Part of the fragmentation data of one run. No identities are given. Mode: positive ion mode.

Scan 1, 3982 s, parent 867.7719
strong (>30%): 687.7356
medium (5-30%): 675.7671 686.8419 689.7692 704.8470 705.8010 849.9530 850.8567
weak (<5%): 437.3311 465.5169 485.4415 660.6937 682.6802 770.7280 797.0934 804.7456 808.3521 809.5627 822.6157 824.3815 831.8380 858.6624

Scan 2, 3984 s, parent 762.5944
strong (>30%): 183.9697
medium (5-30%): 184.9997
weak (<5%): 185.9773 297.2265 395.3437 478.4534 524.4512 578.5125 621.5077 682.0227 704.5817 719.4059 743.8772 744.7046

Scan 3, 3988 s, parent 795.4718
strong (>30%): 264.1840 615.6733 633.7537
medium (5-30%): 197.0658 265.1663 359.3300 392.4384 399.3478 543.3719 559.7728 603.6524 614.7172 617.7360 619.8768 632.7316 654.4895 671.6790 697.6664 739.7488 764.8164 768.0841 777.7905

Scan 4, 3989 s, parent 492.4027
strong (>30%): 447.3608
medium (5-30%): 439.4912 446.4708 456.2853 457.7372 473.9915
weak (<5%): 123.0908 149.0988 166.1953 169.2023 182.1818 198.1158 228.2567 271.3359 284.3542 289.2400 350.2752 407.3117 431.4513 433.6714 436.4599 464.5669

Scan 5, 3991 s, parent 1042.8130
strong (>30%): 560.5754 658.5516
medium (5-30%): 310.3097 385.2727
weak (<5%): 91.0540 93.0697 95.0852 107.0852 119.0853 121.1009 131.0853 307.2986 392.2916 542.5654 578.5851 640.5406

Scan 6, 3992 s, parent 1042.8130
strong (>30%): 658.5994 1024.9225
medium (5-30%): 578.6479
weak (<5%): 257.2741 385.3479 415.3174 560.5906 635.6189 659.6788 714.4684 918.6989 1006.7087 1014.1016 1025.5592 1026.5775

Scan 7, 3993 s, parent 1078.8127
strong (>30%): 333.3263 904.6427 1060.2345 1061.1833
medium (5-30%): 347.3220 772.5886 813.3076 1017.3209 1062.1846

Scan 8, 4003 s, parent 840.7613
strong (>30%): 823.9486
medium (5-30%): 209.0174 211.0320 271.1629 307.2672 321.2745 343.3453 362.2877 368.2665 423.4984 490.4784 577.7854 588.8124 595.4866 634.9552 656.6979 661.9315 731.9735 762.5992 805.9768 813.5304 824.9844

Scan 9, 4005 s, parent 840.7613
strong (>30%): 185.1909 462.3033 501.4505 502.6816 556.5647 559.6217 586.6732 602.2128 652.5597 655.6172 656.4297 668.4221 736.6405 778.0890 780.6440 822.6515 829.6006
medium (5-30%): 331.3098 519.2369 755.6534 817.8861

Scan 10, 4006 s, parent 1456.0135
strong (>30%): 851.5580 852.6069 877.6345 878.5281 879.5424 880.6146
medium (5-30%): 577.5598 578.6272 580.0895 604.5831 804.7074 853.6349 854.6262 881.7784 928.8844 974.7762 1143.8875 1259.8452 1315.5042 1396.4607 1412.0693 1438.9961

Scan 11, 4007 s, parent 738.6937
strong (>30%): 465.4984 493.4967 521.5810 721.4763 738.7002
medium (5-30%): 255.2450 283.1767 297.3420 311.2716 339.3935 353.2618 367.3834 381.3540 395.3759 423.4188 437.4095 451.4896 479.5538 507.5172 535.6962 703.6815 719.9973

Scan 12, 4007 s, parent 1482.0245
strong (>30%): 602.6825 603.6143 876.5598 877.5394 878.6353 879.5830 880.5695
medium (5-30%): 444.2260 601.6294 604.6995 605.5590 606.6380 858.5510 860.6633 862.5657 875.6661 881.4819 885.5791 902.5175 1252.0989 1424.5713 1464.1060

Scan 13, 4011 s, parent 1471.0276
strong (>30%): 575.5753 598.5980 622.0239 647.6247 838.4214 845.6493 848.3098 851.4556 871.7079 873.5974 877.6315 892.5496 895.4111 896.5499 899.4454 921.4808 937.5354 1178.9253 1414.8949 1415.8774 1426.9871 1453.4944

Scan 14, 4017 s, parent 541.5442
strong (>30%): 418.1872 469.4619 523.4144 524.2808 537.5764 539.6444
medium (5-30%): 123.0417 163.1169 290.3335 373.4256 375.2652 443.3953 451.6850 457.4480 464.5332 475.5243 497.6012 498.8835 505.5728

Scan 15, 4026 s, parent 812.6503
strong (>30%): 184.0727 207.9973
medium (5-30%): 120.9657 185.0765 186.0768 197.0800 605.5485 627.5306
weak (<5%): 95.0852 97.1011 109.1009 110.0209 123.1164 124.9988 135.1159 146.9806 164.0086 237.1122 264.2668 265.2693 671.4793 714.4548

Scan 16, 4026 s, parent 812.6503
strong (>30%): 632.6260 650.7043 794.7314
medium (5-30%): 183.9989 207.9806 209.1199 403.4771 528.3613 566.9531 620.6978 627.7336 631.7188 634.7773 648.7546 649.7565 671.8483 673.6860 711.0238 750.7411 753.6444 757.8748 787.9181

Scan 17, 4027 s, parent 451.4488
strong (>30%): 397.4101
medium (5-30%): 377.4078
weak (<5%): 111.1399 163.1962 167.1404 181.1914 191.1236 199.1339 205.2404 223.2103 241.2188 265.2428 279.2665 359.4389 379.3885 398.1576 433.4783

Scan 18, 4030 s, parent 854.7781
strong (>30%): 223.1766 418.4077 440.6897 490.4027 570.2842 610.6180 642.5128 648.6151 671.5032 744.8396 756.8790 795.6450 811.5333 826.5442 836.8491
medium (5-30%): 179.0624 265.1757 278.9242 613.6296 768.8389 796.5145 799.5631

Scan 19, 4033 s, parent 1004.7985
strong (>30%): 1004.8042
medium (5-30%): 375.3608 627.6147 669.7653 747.5625 748.5760 810.9006 909.1205 944.8293 986.2739 986.9528
weak (<5%): 479.6633 562.4271 577.6437 578.6599 735.5199 818.9502 914.5388 932.8931 963.8099 966.0618 988.6373

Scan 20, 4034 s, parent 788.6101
strong (>30%): 183.9931
medium (5-30%): 341.3374 350.1718 440.9620 473.5226 524.4677 552.1926 603.4589 633.7339 691.7783 732.8400 745.7412 746.9491 770.8915 774.2668
weak (<5%): 309.2750 352.0794 504.2697 626.5037 688.7363 705.0806 716.8630

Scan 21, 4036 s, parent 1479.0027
strong (>30%): 603.5842 875.5148 876.5345 877.5186 878.5260
medium (5-30%): 601.5309 602.5657 604.5553 605.5973 851.5815 852.5430 859.6068 879.5885 901.5377 902.4868 903.5127
weak (<5%): 578.5542 853.5800 857.3046 858.5258 860.5219 900.7926

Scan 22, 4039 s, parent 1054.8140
strong (>30%): 526.4215 768.7236 871.9019 915.8402 995.2421 995.9250 1007.5153 1037.2235 1037.9625
medium (5-30%): 443.5180 544.3411 590.5629 635.5999 732.4917 851.5908 878.3804 937.2072 941.8132 955.0203 956.9817 967.3236 1019.0966

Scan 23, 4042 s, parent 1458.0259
strong (>30%): 578.4767 852.5088 853.5050 854.4680 878.7529 879.4663 880.6064 881.6035 1439.0796
medium (5-30%): 486.5741 577.5664 579.6533 580.6771 603.8391 604.5397 605.6082 850.5607 851.5233 875.4747 1119.8793 1265.3649 1287.9926

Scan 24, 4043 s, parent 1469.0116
strong (>30%): 605.5419 676.8710 751.3648 816.6326 831.5756 861.2297 863.6084 864.7821 865.7800 867.4176 868.5935 872.6929 877.4830 878.5367 879.6023 892.6028 1027.8014 1194.8573 1212.7354 1213.6107 1380.7008 1450.4222

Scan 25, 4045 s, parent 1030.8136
strong (>30%): 451.6907 778.4221 841.6609 884.1228 952.3167 973.8765 974.9497 984.8801 986.1477 989.9812 1000.8896 1012.0564 1013.0292 1014.9316
medium (5-30%): 310.9278 523.8661 747.5632 748.6349 749.5194 866.0834 923.2958 975.7172

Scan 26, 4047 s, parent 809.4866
strong (>30%): 417.5107 435.4160
medium (5-30%): 340.0062 750.6802 791.2767 792.3416
weak (<5%): 167.1126 184.0570 291.2139 319.3306 415.9041 436.4350 629.6797 647.6163 711.6483

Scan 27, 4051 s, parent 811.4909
strong (>30%): 417.4676 435.4815 436.4950 437.5025 794.4113
medium (5-30%): 183.9970 340.0174 341.1086 342.0079 418.4915 792.9777
weak (<5%): 266.3020 322.3535 628.6914 630.6699 631.8070 648.6414 649.6312 713.5386 751.6028 752.6630 795.3485

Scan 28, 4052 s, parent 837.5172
strong (>30%): 653.6891 761.6044 779.7731 791.5415 820.2823
medium (5-30%): 373.7806 549.6255 623.5923 652.6410 655.7426 658.9194 697.5748 703.5027 715.8595 740.4294 756.7203 778.7766 794.9655 796.9160 803.7609 808.8254 821.4207

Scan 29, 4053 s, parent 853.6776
strong (>30%): 835.9513
medium (5-30%): 263.2607 457.4214 515.3051 548.4781 756.3975 759.9199 781.7484 795.8031 825.8180
weak (<5%): 579.6725 655.8403 675.6921 725.6090 836.9175

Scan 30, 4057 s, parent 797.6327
strong (>30%): 197.0803 198.0836 797.6325
medium (5-30%): 199.0855
weak (<5%): 95.0854 107.0854 109.1010 121.1009 123.1166 135.1164 149.1322 150.1352 161.1321 163.1475 177.1635 203.1789 215.1798 216.1822 237.1121 238.1157 765.6068 766.6159

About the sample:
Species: Mus musculus
MS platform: LTQ Orbitrap Velos
Preparation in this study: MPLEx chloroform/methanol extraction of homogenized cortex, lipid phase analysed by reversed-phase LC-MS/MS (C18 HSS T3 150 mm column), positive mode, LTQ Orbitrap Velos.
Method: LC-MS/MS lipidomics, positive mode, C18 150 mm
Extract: MPLEx chloroform/methanol, lipid phase
Strain: C57BL/6J
Treatment: West Nile virus E218A mutant
Time: 6 days
Material: brain cortex
Title: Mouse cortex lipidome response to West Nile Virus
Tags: omics, lipidomics, WNV
